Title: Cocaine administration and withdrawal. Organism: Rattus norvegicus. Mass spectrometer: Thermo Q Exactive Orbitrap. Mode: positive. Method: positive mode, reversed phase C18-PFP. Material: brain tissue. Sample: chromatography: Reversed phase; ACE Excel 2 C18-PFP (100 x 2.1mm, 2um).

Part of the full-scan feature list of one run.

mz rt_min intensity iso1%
468.1 3.47 4.0e4 -
733.4 3.47 4.0e4 -
765.4 3.47 3.8e4 -
239.2 3.47 3.7e4 -
242.1 3.47 3.7e4 -
299.0 3.47 3.4e4 -
905.2 3.47 3.1e4 -
734.0 3.47 3.0e4 -
742.5 3.47 2.9e4 -
696.7 3.47 2.7e4 -
894.4 3.47 2.7e4 -
448.8 3.47 1.0e5 -
250.1 3.47 8.6e4 -
920.8 3.47 8.3e4 28
593.0 3.47 7.3e4 -
882.3 3.47 6.4e4 -
134.2 3.47 5.8e4 -
445.0 3.47 4.7e4 -
785.1 3.47 4.1e4 -
745.2 3.47 3.9e4 -
215.1 3.47 3.8e4 -
334.2 3.47 3.3e4 -
249.4 3.47 3.1e4 -
695.5 3.47 3.0e4 -
353.3 3.47 2.9e4 -
375.4 3.47 2.8e4 -
99.1 3.47 2.8e4 -
434.5 3.47 2.8e4 -
690.9 3.48 3.8e4 -
394.2 3.48 3.2e4 -
939.4 3.48 2.8e4 -
589.0 3.48 2.7e4 -
289.1 3.49 4.1e4 -
214.0 3.49 9.5e4 -
140.2 3.49 4.0e4 -
860.4 3.49 3.4e4 -
350.4 3.49 3.2e4 -
329.2 3.49 2.8e4 -
959.5 3.49 2.8e4 -
260.1 3.50 6.2e4 -
188.1 3.50 3.9e4 -
218.0 3.51 5.9e4 -
105.1 3.51 3.6e4 -
474.2 3.51 2.7e4 -
390.3 3.51 6.8e4 -
391.2 3.51 3.1e4 37
817.6 3.51 3.0e4 -
896.3 3.51 2.9e4 -
687.3 3.51 2.7e4 -
696.3 3.52 9.6e4 34
348.8 3.52 6.4e4 -
776.2 3.52 4.6e4 -
340.3 3.52 4.2e4 -
686.0 3.52 3.5e4 -
113.2 3.52 2.8e4 -
399.3 3.54 3.8e4 -
416.3 3.54 4.7e4 -
824.6 3.54 4.2e4 -
224.1 3.54 4.2e4 -
208.1 3.54 4.0e4 -
287.2 3.54 2.7e4 -
344.2 3.55 3.7e4 -
970.8 3.55 2.7e4 -
343.2 3.56 7.8e4 -
346.3 3.56 3.2e4 -
842.5 3.56 2.7e4 -
306.2 3.56 6.2e4 23
889.9 3.56 2.8e4 -
868.6 3.57 5.3e4 -
372.3 3.57 3.8e4 -
893.7 3.57 2.9e4 68
844.3 3.57 2.7e4 -
828.8 3.58 1.0e5 -
688.6 3.58 4.5e4 52
304.2 3.58 4.0e4 -
852.3 3.58 3.3e4 -
869.2 3.58 3.0e4 -
967.9 3.58 2.9e4 -
870.6 3.58 2.8e4 -
824.0 3.58 7.1e4 31
381.8 3.58 6.6e4 -
843.7 3.58 4.4e4 -
947.5 3.58 3.3e4 34
861.4 3.58 3.2e4 -
952.3 3.58 2.9e4 -
935.6 3.58 2.7e4 64
370.8 3.59 1.0e5 -
740.4 3.59 7.0e4 39
745.3 3.59 5.6e4 -
921.3 3.59 4.9e4 29
906.1 3.59 4.8e4 -
362.3 3.59 4.2e4 -
318.2 3.59 3.3e4 -
973.3 3.59 3.0e4 -
874.3 3.59 2.9e4 -
162.1 3.60 5.5e4 -
745.6 3.60 5.2e4 -
891.5 3.60 4.2e4 -
206.9 3.60 4.1e4 -
438.3 3.60 4.1e4 -
